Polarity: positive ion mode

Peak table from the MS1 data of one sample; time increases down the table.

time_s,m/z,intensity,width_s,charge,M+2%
1035,531.397,4.9e1,5,-,-
1035,684.637,4.7e1,9,-,-
1035,657.598,4.7e1,8,-,-
1035,573.507,3.8e1,8,-,-
1035,229.138,3.6e1,9,-,-
1035,669.615,3.5e1,6,-,-
1035,575.413,3.4e1,10,-,-
1035,569.582,3.3e1,8,-,-
1035,326.877,2.7e1,10,-,-
1036,688.662,7.2e1,21,-,-
1036,671.619,4.3e1,8,-,-
1036,469.927,3.5e1,5,-,-
1036,728.684,3.4e1,6,-,-
1036,471.324,2.7e1,8,-,-
1036,503.419,2.4e1,6,-,-
1036,556.468,2.1e1,4,-,-
1036,197.976,2.0e1,9,-,-
1036,678.671,7.7e1,5,-,-
1036,442.304,6.2e1,7,-,-
1036,583.593,4.3e1,13,-,-
1036,558.504,3.9e1,7,-,-
1036,525.511,3.5e1,13,-,-
1036,533.477,3.2e1,17,-,-
1036,480.445,2.6e1,8,-,-
1036,673.884,1.9e1,5,-,-
1037,552.540,8.3e1,17,-,-
1037,672.635,6.6e1,8,-,-
1037,663.647,6.6e1,9,-,-
1037,686.648,6.3e1,14,-,-
1037,600.545,5.2e1,11,-,-
1037,730.703,4.9e1,4,-,-
1037,362.925,3.9e1,6,-,-
1037,496.480,3.4e1,7,-,-
1037,764.739,3.4e1,6,-,-
1037,599.516,3.4e1,8,-,-
1037,505.451,2.1e1,4,-,-
1037,634.884,2.1e1,3,-,-
1037,595.589,6.5e1,8,-,-
1037,645.600,6.1e1,17,-,-
1037,617.575,5.6e1,16,-,-
1037,698.645,4.3e1,10,-,-
1037,655.587,3.6e1,3,-,-
1037,498.492,3.5e1,10,-,-
1037,744.718,3.3e1,4,-,-
1037,544.492,2.7e1,5,-,-
1038,550.535,6.6e1,7,-,-
1038,619.585,5.8e1,3,-,-
1038,696.651,5.6e1,3,-,-
1038,577.538,5.1e1,6,-,-
1038,682.627,4.6e1,5,-,-
1038,569.568,3.5e1,3,-,-
1038,616.461,2.2e1,4,-,-
1038,504.450,2.0e1,6,-,-
1038,638.645,8.3e1,15,-,-
1038,602.556,7.8e1,20,-,-
1038,536.513,7.5e1,28,-,-
1038,672.631,7.0e1,21,-,-
1038,591.557,6.2e1,3,-,-
1038,534.497,4.8e1,4,-,-
1038,422.337,4.2e1,6,-,-
1038,229.143,3.6e1,8,-,-
1038,1021.650,2.4e1,5,-,-
1039,538.527,7.4e1,37,-,-
1039,586.524,4.8e1,29,-,-
1039,551.521,4.2e1,7,-,-
1039,613.539,3.9e1,6,-,-
1039,726.681,3.4e1,13,-,-
1039,518.472,2.7e1,7,-,-
1039,711.667,2.6e1,6,-,-
1039,838.799,2.0e1,6,-,-
1039,588.548,6.8e1,9,-,-
1039,670.614,5.3e1,8,-,-
1039,487.364,4.4e1,9,-,-
1039,643.596,4.3e1,6,-,-
1039,654.581,4.0e1,6,-,-
1039,733.728,3.3e1,6,-,-
1040,659.616,5.5e1,14,-,-
1040,413.269,4.7e1,4,-,-
1040,730.694,4.0e1,4,-,-
1040,687.530,2.9e1,3,-,-
1040,521.472,2.9e1,7,-,-
1040,699.650,2.6e1,5,-,-
1040,593.567,7.8e1,13,-,-
1040,621.603,6.9e1,6,-,-
1040,631.594,5.6e1,4,-,-
1040,677.667,5.3e1,6,-,-
1040,526.533,4.8e1,6,-,-
1040,494.468,3.8e1,19,-,-
1040,455.308,3.4e1,6,-,-
1040,740.695,2.5e1,6,-,-
1040,492.456,2.0e1,5,-,-
1041,652.661,7.3e1,7,-,-
1041,560.514,5.1e1,20,-,-
1041,651.646,5.0e1,12,-,-
1041,362.931,4.1e1,4,-,-
1041,712.670,3.6e1,5,-,-
1041,687.654,3.6e1,6,-,-
1041,639.657,3.5e1,7,-,-
1041,215.128,2.9e1,5,-,-
1041,701.687,2.8e1,7,-,-
1041,217.109,2.1e1,7,-,-
1041,743.665,1.8e1,5,-,-
1041,619.593,6.8e1,6,-,-
1041,675.657,5.2e1,7,-,-
1041,691.678,4.7e1,18,-,-
1041,575.532,4.2e1,7,-,-
1041,182.190,4.2e1,23,-,-
1041,667.597,4.0e1,4,-,-
1041,546.496,3.9e1,8,-,-
1041,215.124,3.3e1,7,-,-
1041,401.934,3.0e1,3,-,-
1042,588.537,7.1e1,10,-,-
1042,692.694,6.9e1,6,-,-
1042,430.909,6.0e1,21,-,-
1042,645.598,5.7e1,4,-,-
1042,510.502,4.6e1,3,-,-
1042,512.518,4.1e1,12,-,-
1042,694.715,3.0e1,3,-,-
1042,304.974,2.9e1,24,-,-
1042,541.540,2.8e1,10,-,-
1042,816.593,2.5e1,5,-,-
1042,197.975,2.4e1,6,-,-
1042,186.148,2.3e1,11,-,-
1042,687.512,2.3e1,4,-,-
1042,686.648,5.5e1,8,-,-
1042,561.510,4.5e1,24,-,-
1042,710.677,4.4e1,8,-,-
1042,539.531,4.1e1,18,-,-
1042,469.919,3.8e1,21,-,-
1042,541.552,3.5e1,8,-,-
1042,1022.635,3.4e1,3,-,-
1042,597.507,2.8e1,9,-,-
1042,613.639,1.9e1,6,-,-
1042,513.509,1.9e1,4,-,-
1043,352.355,8.1e1,3,-,-
1043,534.491,5.4e1,2,-,-
1043,577.547,5.4e1,3,-,-
1043,547.496,3.6e1,15,-,-
1043,498.898,2.9e1,12,-,-
1043,715.691,2.7e1,8,-,-
1043,605.902,2.0e1,10,-,-
1043,658.619,7.8e1,25,-,-
1043,638.633,7.5e1,5,-,-
1043,540.540,7.1e1,14,-,-
1043,706.676,6.9e1,5,-,-
1043,686.526,5.6e1,4,-,-
1043,696.660,4.8e1,6,-,-
1043,626.556,4.6e1,5,-,-
1043,671.612,4.1e1,12,-,-
1043,598.525,3.4e1,3,-,-
1043,506.465,3.0e1,8,-,-
1043,758.755,2.9e1,3,-,-
1043,571.484,2.8e1,4,-,-
1043,507.458,2.2e1,5,-,-
1043,611.505,2.1e1,5,-,-
1043,339.345,2.1e1,5,-,-
1043,217.103,1.9e1,4,-,-
1043,763.695,1.8e1,5,-,-
1044,630.579,8.0e1,12,-,-
1044,562.532,7.0e1,4,-,-
1044,579.556,7.0e1,19,-,-
1044,524.511,5.8e1,34,-,-
1044,591.561,5.6e1,4,-,-
1044,518.456,2.6e1,6,-,-
1044,628.573,5.3e1,21,-,-
1044,637.636,5.2e1,4,-,-
1044,601.532,4.8e1,8,-,-
1044,419.316,4.4e1,3,1,-
1044,726.681,3.3e1,4,-,-
1044,102.091,2.4e1,2,-,-
1044,326.876,2.1e1,6,-,-
1044,566.884,2.0e1,3,-,-
1045,565.546,5.2e1,9,-,-
1045,684.636,5.0e1,8,-,-
1045,693.671,4.1e1,5,-,-
1045,707.693,3.8e1,3,-,-
1045,455.315,3.5e1,5,-,-
1045,697.647,3.4e1,9,-,-
1045,569.593,3.1e1,5,-,-
1045,182.192,3.0e1,6,-,-
1045,355.278,2.3e1,9,-,-
1045,750.513,1.9e1,7,-,-
1045,702.679,5.8e1,3,-,-
1045,548.514,5.5e1,8,-,-
1045,722.688,4.5e1,4,-,-
1045,587.513,4.5e1,8,-,-
1045,584.611,4.2e1,7,-,-
1045,508.485,3.7e1,12,-,-
1045,558.498,3.5e1,4,-,-
1045,146.981,3.2e1,33,-,-
1045,543.453,2.1e1,7,-,-
1046,716.674,5.0e1,3,-,-
1046,720.706,5.0e1,4,-,-
1046,571.494,3.9e1,7,-,-
1046,701.656,3.8e1,6,-,-
1046,545.485,2.7e1,3,-,-
1046,756.734,2.5e1,5,-,-
1046,904.514,7.9e1,3,-,-
1046,633.604,6.6e1,5,-,-
1046,833.467,6.5e1,2,-,-
1046,617.571,6.4e1,17,-,-
1046,615.545,5.3e1,16,-,-
1046,657.594,5.1e1,10,-,-
1046,933.490,3.5e1,2,-,-
1046,685.620,3.4e1,3,-,-
1046,735.706,3.1e1,5,-,-
1046,1572.052,3.0e1,2,-,-
1046,759.380,2.7e1,3,-,-
1046,748.440,2.3e1,3,-,-
1046,339.338,2.0e1,7,-,-
1047,678.667,7.0e1,9,-,-
1047,793.428,6.9e1,3,-,-
1047,581.580,6.4e1,9,-,-
1047,534.497,4.7e1,24,-,-
1047,728.693,3.9e1,9,-,-
1047,419.321,3.2e1,3,-,-
1047,1222.748,2.9e1,3,-,-
1047,533.477,2.8e1,5,-,-
1047,532.470,2.8e1,7,-,-
1047,752.719,1.9e1,4,-,-
1047,609.603,7.4e1,39,-,-
1047,666.677,6.8e1,7,-,-
1047,649.630,6.2e1,9,-,-
1047,553.542,5.9e1,12,-,-
1047,526.527,5.4e1,12,-,-
1047,589.541,5.3e1,11,-,-
1047,577.544,5.1e1,10,-,-
1047,689.665,4.6e1,6,-,-
1047,575.533,4.2e1,3,-,-
1047,510.502,4.2e1,3,-,-
1047,506.469,3.4e1,6,-,-
1047,585.502,3.2e1,10,-,-
1047,484.480,2.6e1,6,-,-
1048,607.580,6.3e1,5,-,-
1048,631.585,6.2e1,17,-,-
1048,535.494,3.3e1,8,-,-
1048,304.967,3.1e1,4,-,-
1048,487.373,2.3e1,11,-,-
1048,536.508,6.5e1,10,-,-
1048,695.634,4.3e1,4,-,-
1048,496.486,3.8e1,12,1,-
1048,597.604,3.8e1,14,-,-
1048,530.833,2.4e1,4,-,-
1048,741.671,2.3e1,6,-,-
1048,530.467,2.3e1,7,-,-
1048,634.870,2.2e1,8,-,-
1049,630.588,8.2e1,6,-,-
1049,675.646,6.0e1,24,-,-
1049,722.699,5.4e1,4,-,-
1049,570.586,3.9e1,10,-,-
1049,627.553,3.6e1,6,-,-
1049,679.685,3.5e1,4,-,-
1049,514.529,2.5e1,3,-,-
1049,638.654,8.3e1,6,-,-
1049,635.621,7.7e1,16,-,-
1049,614.557,5.4e1,5,-,-
1049,730.702,4.8e1,6,-,-
1049,498.495,2.7e1,11,-,-
1049,802.772,2.4e1,5,-,-
1049,556.465,1.8e1,4,-,-
1050,676.659,8.3e1,11,-,-
1050,644.602,7.2e1,6,-,-
1050,554.559,7.0e1,37,-,-
1050,704.686,6.0e1,9,-,-
1050,546.494,4.1e1,3,-,-
1050,641.574,4.0e1,8,-,-
1050,547.503,3.5e1,2,-,-
1050,556.573,3.2e1,15,-,-
1050,597.502,2.4e1,4,-,-
1050,482.472,2.1e1,5,-,-
1050,576.542,7.9e1,18,-,-
1050,690.675,7.3e1,17,-,-
1050,718.697,6.7e1,7,-,-
1050,619.586,6.4e1,22,-,-
1050,659.624,5.7e1,5,-,-
1050,512.509,4.2e1,16,-,-
1050,561.522,3.7e1,9,-,-
1050,683.616,3.6e1,10,-,-
1050,520.485,3.3e1,14,-,-
1050,559.494,3.1e1,5,-,-
1050,748.741,3.0e1,3,-,-
1050,557.465,2.9e1,4,-,-
1050,102.091,2.6e1,4,-,-
1050,768.710,2.3e1,8,-,-
1050,217.101,2.1e1,3,-,-
1051,696.659,6.2e1,8,-,-
1051,682.643,5.9e1,3,-,-
1051,548.511,5.8e1,13,-,-
1051,553.547,5.3e1,11,-,-
1051,563.525,5.3e1,13,-,-
1051,600.550,4.7e1,6,-,-
1051,537.515,4.2e1,13,-,-
1051,542.562,3.8e1,8,-,-
1051,528.539,3.7e1,6,-,-
1051,665.671,3.6e1,6,-,-
1051,533.470,3.1e1,3,-,-
1051,401.933,3.0e1,4,-,-
1051,766.717,2.9e1,3,-,-
1051,399.311,2.1e1,6,-,-
1051,504.441,2.1e1,5,-,-
1051,513.413,1.9e1,5,-,-
1051,579.555,8.0e1,10,-,-
1051,562.528,7.4e1,21,-,-
1051,595.586,6.7e1,20,-,-
1051,540.548,6.4e1,13,1,-
1051,663.642,6.1e1,9,-,-
1051,645.596,5.7e1,9,-,-
1051,710.668,5.5e1,6,-,-
1051,615.556,4.4e1,6,-,-
1051,655.594,4.2e1,4,-,-
1051,555.571,3.1e1,5,-,-
1051,511.497,2.2e1,3,-,-
1052,644.608,7.5e1,5,-,-
1052,680.666,7.3e1,7,-,-
1052,605.575,7.0e1,32,-,-
1052,728.691,5.2e1,4,-,-
1052,716.688,4.9e1,5,-,-
1052,522.494,4.9e1,15,-,-
1052,1022.645,4.7e1,6,-,-
1052,625.637,3.3e1,2,-,-
1052,549.498,3.3e1,4,-,-
1052,752.716,3.1e1,5,-,-
1052,569.583,3.0e1,10,-,-
1052,215.129,2.6e1,4,-,-
1052,570.476,2.5e1,8,-,-
1052,755.682,1.9e1,4,-,-
1052,660.630,8.4e1,8,-,-
1052,565.539,6.2e1,11,-,-
1052,567.562,5.5e1,14,-,-
1052,510.499,4.7e1,6,-,-
1052,643.593,4.5e1,8,-,-
1052,506.459,3.0e1,4,-,-
1052,442.298,2.2e1,4,-,-
1053,623.618,7.0e1,16,-,-
1053,574.524,6.1e1,11,-,-
1053,642.592,5.2e1,6,-,-
1053,587.515,4.5e1,6,-,-
1053,699.648,3.1e1,2,-,-
1053,638.643,7.0e1,7,-,-
1053,637.631,6.7e1,9,-,-
1053,602.552,6.5e1,19,-,-
1053,588.542,6.0e1,8,-,-
1053,659.612,5.9e1,13,-,-
1053,663.662,5.8e1,4,-,-
1053,558.502,3.1e1,5,-,-
1053,304.970,2.8e1,5,-,-
1054,647.615,7.4e1,6,-,-
1054,633.599,7.2e1,18,-,-
1054,607.585,6.7e1,6,-,-
1054,469.921,4.7e1,6,-,-
1054,526.538,4.4e1,5,1,-
1054,643.582,4.4e1,7,-,-
1054,671.620,3.9e1,4,-,-
1054,182.189,3.7e1,11,-,-
1054,687.648,3.7e1,9,-,-
1054,547.496,3.3e1,4,-,-
1054,518.462,2.3e1,10,-,-
1054,484.484,2.1e1,6,-,-
1054,624.627,8.3e1,6,-,-
1054,581.569,6.1e1,9,-,-
1054,631.577,5.8e1,4,-,-
1054,615.546,4.9e1,8,-,-
1054,577.540,4.9e1,16,-,-
1054,675.636,4.8e1,5,-,-
1054,657.605,4.4e1,7,-,-
1054,494.459,2.8e1,10,-,-
1054,525.512,2.4e1,8,-,-
1054,509.473,2.3e1,6,-,-
1055,129.988,4.9e1,22,-,-
1055,603.553,4.8e1,5,-,-
1055,273.167,4.8e1,28,-,-
1055,684.629,4.5e1,11,-,-
1055,575.526,4.3e1,16,-,-
1055,712.667,3.8e1,9,-,-
1055,532.481,3.6e1,7,-,-
1055,584.600,2.9e1,11,-,-
1055,585.498,2.6e1,3,-,-
1055,557.479,2.6e1,6,-,-
1055,782.179,2.0e1,3,-,-
1055,419.322,1.9e1,4,-,-
1055,630.590,6.5e1,5,-,-
1055,201.231,5.8e1,3,-,-
1055,645.608,5.2e1,3,-,-
1055,326.877,3.1e1,10,-,-
1055,530.843,2.4e1,5,-,-
1055,498.507,2.1e1,4,-,-
1055,462.844,2.1e1,6,-,-
1055,780.878,1.8e1,4,-,-
1056,720.695,5.5e1,7,-,-
1056,441.296,5.6e1,15,-,-
1056,102.128,5.5e1,6,-,-
1056,105.955,3.9e1,5,-,-
1056,563.518,3.6e1,5,-,-
1056,698.664,3.4e1,5,-,-
1056,722.411,2.3e1,5,-,-
1057,103.955,8.4e1,4,-,-
1057,766.723,3.3e1,3,-,-
1057,229.140,3.1e1,4,-,-
1057,549.500,3.1e1,3,-,-
1057,598.507,2.9e1,4,-,-
